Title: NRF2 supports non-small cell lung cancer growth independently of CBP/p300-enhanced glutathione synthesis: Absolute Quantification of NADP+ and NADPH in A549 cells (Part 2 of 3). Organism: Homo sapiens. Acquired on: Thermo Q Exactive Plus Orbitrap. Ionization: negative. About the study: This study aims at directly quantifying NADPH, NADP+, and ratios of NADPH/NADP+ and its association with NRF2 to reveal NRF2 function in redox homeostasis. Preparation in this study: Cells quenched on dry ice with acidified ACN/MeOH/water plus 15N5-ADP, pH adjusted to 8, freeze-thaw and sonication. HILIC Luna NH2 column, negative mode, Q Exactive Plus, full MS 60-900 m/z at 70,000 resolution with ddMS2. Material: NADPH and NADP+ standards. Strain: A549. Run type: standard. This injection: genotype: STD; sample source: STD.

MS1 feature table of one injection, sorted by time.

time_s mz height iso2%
95 253.075 3.1e4 -
95 133.078 3.1e4 -
95 252.970 3.0e4 -
95 161.046 2.9e4 -
95 173.013 2.8e4 -
95 172.071 4.4e4 -
95 435.276 3.4e4 -
95 105.961 2.8e4 -
96 99.007 4.7e5 -
96 76.970 2.7e5 -
96 154.941 4.8e4 -
96 182.013 4.6e4 -
96 184.996 4.6e4 -
96 198.954 4.4e4 -
96 84.951 3.2e4 -
96 155.947 6.9e5 -
96 229.050 4.6e4 -
96 174.985 4.5e4 -
96 578.992 4.0e4 -
96 217.995 3.0e4 -
96 336.898 2.8e4 -
97 216.978 4.0e4 -
97 66.011 2.9e4 -
97 155.002 1.3e5 -
97 290.971 4.2e4 -
97 276.932 3.4e4 -
97 181.010 8.9e5 -
97 183.993 8.4e5 -
97 141.983 1.1e5 -
97 168.016 8.4e4 -
97 150.983 7.4e4 -
97 387.027 5.8e4 -
97 318.966 5.5e4 -
97 216.979 5.4e4 -
97 627.019 4.5e4 -
97 636.965 4.2e4 -
97 202.030 4.0e4 -
97 196.903 3.0e4 -
97 572.974 2.9e4 -
98 155.947 7.4e5 -
